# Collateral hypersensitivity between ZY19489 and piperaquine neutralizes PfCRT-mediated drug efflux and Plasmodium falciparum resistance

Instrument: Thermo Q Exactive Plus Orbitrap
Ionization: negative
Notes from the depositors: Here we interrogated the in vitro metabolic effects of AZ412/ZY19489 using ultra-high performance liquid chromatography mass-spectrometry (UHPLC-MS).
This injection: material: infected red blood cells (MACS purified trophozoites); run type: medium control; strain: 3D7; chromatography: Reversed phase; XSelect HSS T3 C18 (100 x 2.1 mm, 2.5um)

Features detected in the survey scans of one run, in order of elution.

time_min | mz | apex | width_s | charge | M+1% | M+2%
21.45 | 470.398 | 1.6e5 | 7 | 1 | 26 | -
21.45 | 442.338 | 6.7e4 | 7 | - | - | -
21.46 | 373.264 | 5.7e5 | 7 | 1 | 22 | 35
21.46 | 412.320 | 1.2e5 | 5 | - | - | -
21.47 | 307.196 | 3.5e5 | 5 | 1 | 18 | -
21.47 | 469.403 | 2.0e5 | 8 | 1 | 27 | 20
21.47 | 495.346 | 1.8e5 | 7 | 1 | 26 | -
21.47 | 445.358 | 8.7e4 | 8 | - | - | -
21.47 | 378.249 | 8.0e4 | 5 | - | - | -
21.48 | 339.201 | 5.2e5 | 7 | 1 | 21 | -
21.48 | 401.340 | 1.6e5 | 7 | 1 | 28 | -
21.48 | 304.229 | 1.6e5 | 6 | 1 | 23 | -
21.48 | 477.312 | 1.3e5 | 13 | - | - | -
21.48 | 334.241 | 1.2e5 | 11 | - | - | -
21.48 | 511.449 | 1.1e5 | 19 | - | - | -
21.48 | 489.279 | 7.7e4 | 5 | - | - | -
21.48 | 417.291 | 7.5e4 | 7 | - | - | -
21.48 | 485.223 | 7.5e4 | 14 | - | - | -
21.48 | 466.319 | 7.4e4 | 8 | - | - | -
21.48 | 429.326 | 5.9e4 | 32 | - | - | -
21.49 | 346.240 | 1.6e5 | 6 | 1 | 25 | -
21.49 | 507.382 | 5.9e4 | 20 | - | - | -
21.49 | 377.296 | 5.8e4 | 6 | - | - | -
21.50 | 487.264 | 8.7e4 | 5 | 1 | 33 | -
21.52 | 448.309 | 9.7e4 | 8 | - | - | -
21.52 | 533.361 | 8.5e4 | 56 | - | - | -
21.52 | 556.471 | 5.8e4 | 17 | - | - | -
21.53 | 355.298 | 4.3e5 | 8 | 1 | 26 | -
21.53 | 337.287 | 1.2e5 | 11 | 1 | 23 | -
21.53 | 332.224 | 9.2e4 | 10 | - | - | -
21.53 | 429.371 | 6.3e4 | 14 | - | - | -
21.54 | 554.456 | 1.6e5 | 6 | 1 | 37 | -
21.54 | 451.356 | 1.6e5 | 10 | 1 | 25 | -
21.54 | 357.314 | 1.4e5 | 8 | 1 | 22 | -
21.54 | 349.251 | 8.2e4 | 6 | - | - | -
21.54 | 500.408 | 6.4e4 | 11 | - | - | -
21.54 | 468.335 | 6.2e4 | 6 | - | - | -
21.55 | 417.335 | 1.4e5 | 8 | 1 | 27 | -
21.55 | 515.363 | 7.9e4 | 14 | - | - | -
21.55 | 462.265 | 7.6e4 | 10 | - | - | -
